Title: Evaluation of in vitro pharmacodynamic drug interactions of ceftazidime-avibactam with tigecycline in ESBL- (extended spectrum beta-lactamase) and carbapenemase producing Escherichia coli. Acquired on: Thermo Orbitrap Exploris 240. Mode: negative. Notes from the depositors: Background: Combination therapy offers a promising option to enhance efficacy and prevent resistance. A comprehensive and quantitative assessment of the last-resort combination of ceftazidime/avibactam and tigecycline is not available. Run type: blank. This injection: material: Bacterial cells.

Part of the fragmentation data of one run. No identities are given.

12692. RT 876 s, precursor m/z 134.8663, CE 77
(134.866,10000)  (99.926,340)  (73.024,80)  (67.936,71)

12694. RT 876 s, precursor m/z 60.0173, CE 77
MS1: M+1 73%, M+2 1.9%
(60.017,10000)

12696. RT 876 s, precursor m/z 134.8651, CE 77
(134.866,10000)  (99.926,457)  (61.912,74)

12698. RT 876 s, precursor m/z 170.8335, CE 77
(170.833,10000)  (102.731,1082)  (119.822,1052)  (81.612,1028)

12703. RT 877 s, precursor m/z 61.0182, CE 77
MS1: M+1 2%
(61.018,10000)  (60.993,112)

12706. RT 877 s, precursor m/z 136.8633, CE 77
(136.863,10000)  (99.926,350)  (94.981,278)  (93.046,231)

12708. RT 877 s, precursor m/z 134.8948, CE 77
(134.895,10000)  (99.926,1433)  (120.863,308)  (122.993,286)

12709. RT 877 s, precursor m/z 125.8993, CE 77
(125.900,10000)  (41.042,141)  (50.191,130)  (87.241,122)  (47.862,111)

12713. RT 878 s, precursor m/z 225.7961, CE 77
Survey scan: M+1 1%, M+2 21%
(125.900,10000)  (127.898,2712)  (123.902,2465)  (225.796,1743)

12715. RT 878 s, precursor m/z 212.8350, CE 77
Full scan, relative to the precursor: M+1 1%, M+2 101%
(114.936,10000)  (123.902,3179)  (212.835,1473)

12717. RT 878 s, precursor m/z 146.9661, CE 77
(61.988,10000)  (57.976,434)  (45.994,410)

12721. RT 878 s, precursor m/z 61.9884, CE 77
(61.988,10000)  (45.994,660)

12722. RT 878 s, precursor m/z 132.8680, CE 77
(132.868,10000)  (115.004,328)  (71.014,185)  (89.023,79)  (99.057,75)

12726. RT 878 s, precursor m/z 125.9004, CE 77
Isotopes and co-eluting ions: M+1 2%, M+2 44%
(125.900,10000)  (94.270,128)

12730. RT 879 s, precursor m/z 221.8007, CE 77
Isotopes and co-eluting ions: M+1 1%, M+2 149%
(123.902,10000)  (221.801,1692)

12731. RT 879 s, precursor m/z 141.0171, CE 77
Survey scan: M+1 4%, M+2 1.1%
(59.014,10000)

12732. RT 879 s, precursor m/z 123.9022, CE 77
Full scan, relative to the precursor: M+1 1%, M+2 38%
(123.902,10000)  (97.043,120)  (41.015,98)

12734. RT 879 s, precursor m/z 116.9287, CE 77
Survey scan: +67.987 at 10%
(116.929,10000)  (99.926,4478)  (73.029,355)  (90.010,216)

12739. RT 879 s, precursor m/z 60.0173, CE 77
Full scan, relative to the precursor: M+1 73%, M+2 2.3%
(60.017,10000)

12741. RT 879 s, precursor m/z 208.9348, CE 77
(139.622,10000)  (135.007,9419)  (142.671,9160)  (107.622,8818)

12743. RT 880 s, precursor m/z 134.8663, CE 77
(134.866,10000)  (99.926,367)  (122.147,87)  (107.050,79)  (68.989,75)

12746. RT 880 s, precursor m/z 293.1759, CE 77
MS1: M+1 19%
(221.155,10000)  (220.148,6016)  (236.106,5522)  (274.883,2346)  (76.092,1304)  (268.712,1086)  (81.922,1072)  (81.982,1057)  (260.958,895)

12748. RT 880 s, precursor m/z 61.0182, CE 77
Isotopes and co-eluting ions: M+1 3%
(61.018,10000)

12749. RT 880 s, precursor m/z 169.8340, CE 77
(134.866,10000)  (132.868,3379)  (169.835,1477)

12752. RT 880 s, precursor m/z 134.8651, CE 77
(134.866,10000)  (99.925,467)

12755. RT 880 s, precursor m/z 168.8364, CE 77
(168.836,10000)  (85.062,1775)  (166.166,1694)  (153.590,1665)

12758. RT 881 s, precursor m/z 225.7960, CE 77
(125.900,10000)  (127.898,2438)  (123.902,2305)  (225.796,1766)

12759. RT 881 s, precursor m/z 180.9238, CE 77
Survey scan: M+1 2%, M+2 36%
(83.025,10000)  (180.925,2294)  (41.015,1096)  (112.923,1047)  (136.968,697)  (108.937,460)  (57.019,424)

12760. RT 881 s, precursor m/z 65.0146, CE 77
(65.015,10000)  (60.714,249)

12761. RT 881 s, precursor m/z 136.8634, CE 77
(136.863,10000)  (94.981,299)  (99.926,268)  (46.026,253)  (92.978,232)  (76.971,217)

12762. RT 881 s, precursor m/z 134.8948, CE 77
(134.894,10000)  (99.926,1484)

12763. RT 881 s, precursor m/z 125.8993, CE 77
(125.900,10000)  (78.371,133)  (90.658,133)  (43.324,122)  (97.173,118)

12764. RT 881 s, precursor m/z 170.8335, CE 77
(154.948,10000)  (76.970,2727)  (136.938,434)

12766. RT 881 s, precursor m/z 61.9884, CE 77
(61.988,10000)  (45.994,636)

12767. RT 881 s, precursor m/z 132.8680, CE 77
(132.868,10000)  (115.004,295)  (71.014,115)  (44.065,82)

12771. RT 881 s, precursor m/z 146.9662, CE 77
(61.988,10000)

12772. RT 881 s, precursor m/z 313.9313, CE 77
(61.988,10000)  (248.005,1270)  (194.123,1165)  (135.169,1141)  (94.861,1121)  (81.097,1061)

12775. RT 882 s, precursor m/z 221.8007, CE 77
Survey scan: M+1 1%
(123.902,10000)  (221.801,1805)

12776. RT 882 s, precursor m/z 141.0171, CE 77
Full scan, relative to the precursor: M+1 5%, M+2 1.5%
(59.014,10000)

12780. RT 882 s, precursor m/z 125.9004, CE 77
(125.900,10000)  (96.958,142)  (44.975,139)  (102.072,125)

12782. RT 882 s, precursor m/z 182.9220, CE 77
(83.025,10000)  (182.922,1422)  (114.921,1041)  (137.962,610)  (118.963,557)

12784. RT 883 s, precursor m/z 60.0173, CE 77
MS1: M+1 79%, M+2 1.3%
(60.017,10000)

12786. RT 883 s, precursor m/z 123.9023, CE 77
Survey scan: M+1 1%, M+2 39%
(123.902,10000)  (41.015,106)  (63.940,84)  (57.994,81)

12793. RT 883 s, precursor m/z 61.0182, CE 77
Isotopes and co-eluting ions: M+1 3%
(61.018,10000)

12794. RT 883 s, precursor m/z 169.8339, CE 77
(134.866,10000)  (132.868,3345)  (169.834,1465)

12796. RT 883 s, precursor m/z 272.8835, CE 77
(116.929,10000)  (99.926,3616)  (272.885,875)  (150.891,464)  (94.922,431)

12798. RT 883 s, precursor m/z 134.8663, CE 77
(134.866,10000)  (99.926,269)  (99.918,76)  (83.094,75)

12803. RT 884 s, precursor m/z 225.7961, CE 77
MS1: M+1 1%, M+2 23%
(125.900,10000)  (123.902,2651)  (127.898,2520)  (225.796,1987)

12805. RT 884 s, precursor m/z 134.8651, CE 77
(134.866,10000)  (99.926,447)  (132.135,86)

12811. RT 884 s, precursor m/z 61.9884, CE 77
(61.988,10000)  (45.994,703)

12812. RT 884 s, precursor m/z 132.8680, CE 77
(132.868,10000)  (115.004,244)  (71.014,214)

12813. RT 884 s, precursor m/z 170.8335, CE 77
(170.833,10000)  (46.873,1003)  (61.525,853)  (72.432,815)  (123.379,806)  (54.771,744)  (47.648,738)  (46.623,735)  (79.794,734)  (55.356,732)  (53.251,678)

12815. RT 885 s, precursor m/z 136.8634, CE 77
(136.863,10000)  (94.981,379)  (59.014,317)  (99.926,268)  (94.079,251)  (86.021,221)  (94.051,214)

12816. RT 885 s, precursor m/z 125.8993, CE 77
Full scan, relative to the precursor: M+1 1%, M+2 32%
(125.900,10000)  (94.932,130)  (84.990,122)  (56.921,119)

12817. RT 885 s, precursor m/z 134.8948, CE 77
(134.894,10000)  (99.926,1336)

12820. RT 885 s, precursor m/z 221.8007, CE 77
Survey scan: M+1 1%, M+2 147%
(123.902,10000)  (221.801,1925)

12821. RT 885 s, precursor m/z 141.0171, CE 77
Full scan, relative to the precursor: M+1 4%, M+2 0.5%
(59.014,10000)

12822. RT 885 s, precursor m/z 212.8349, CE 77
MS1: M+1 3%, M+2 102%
(114.936,10000)  (123.902,3860)  (212.836,1931)

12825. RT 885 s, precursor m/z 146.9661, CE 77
(61.988,10000)  (45.994,503)

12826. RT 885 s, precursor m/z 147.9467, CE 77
(103.957,10000)  (59.014,830)  (146.441,795)  (49.219,714)  (126.037,687)
